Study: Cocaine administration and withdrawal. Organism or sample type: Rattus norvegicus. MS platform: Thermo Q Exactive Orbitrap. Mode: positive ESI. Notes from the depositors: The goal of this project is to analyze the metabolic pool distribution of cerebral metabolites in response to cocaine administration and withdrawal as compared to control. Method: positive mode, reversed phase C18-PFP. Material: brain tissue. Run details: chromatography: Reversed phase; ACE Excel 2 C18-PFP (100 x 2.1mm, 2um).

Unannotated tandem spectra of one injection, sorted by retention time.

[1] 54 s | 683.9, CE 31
Mass	249.0	267.2	271.2	324.9	341.1	355.2	358.4	363.8	428.9	486.6	585.9	648.8	653.7	666.4
relative abundance	1948	10000	635	1848	2810	757	822	483	2751	1652	603	1475	652	777

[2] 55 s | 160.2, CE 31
Mass	60.1	61.2	83.0	101.0	102.1	142.1	143.1
relative abundance	7188	224	659	10000	404	293	212

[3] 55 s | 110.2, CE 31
Mass	67.1	68.2	81.5	82.2	83.2	87.9	93.1	110.2
relative abundance	1482	672	585	1938	1431	262	10000	252

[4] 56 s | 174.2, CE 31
Mass	70.1	112.1	114.1	155.2	155.8
relative abundance	520	418	10000	337	1359

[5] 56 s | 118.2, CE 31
Mass	72.1
relative abundance	10000

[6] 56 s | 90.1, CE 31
Mass	57.2	61.7	72.1
relative abundance	567	3884	10000

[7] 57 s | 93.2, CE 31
Mass	57.3	75.1
relative abundance	1274	10000

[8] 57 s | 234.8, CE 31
Mass	72.2	118.2	216.4	217.1
relative abundance	316	10000	203	443

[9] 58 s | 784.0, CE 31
Mass	271.1	288.9	324.9	342.7	485.7	486.7	504.6	648.2	648.9	666.7
relative abundance	511	729	10000	411	941	8384	581	286	1311	702

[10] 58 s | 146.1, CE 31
Mass	60.1	85.1	86.2	87.1	88.1	99.2	100.2	104.1	105.2	111.2	127.0	128.2	129.1	146.2
relative abundance	1394	2042	2847	9810	360	465	338	7412	314	270	2107	10000	4888	283

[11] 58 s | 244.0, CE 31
Mass	112.1
relative abundance	10000

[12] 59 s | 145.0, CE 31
Mass	60.1	85.1	86.1	87.1	98.3	99.1	103.2	104.2	111.1	126.1	127.1	128.1	129.2
relative abundance	1399	4045	3210	9136	206	928	318	7134	244	359	4849	10000	4343
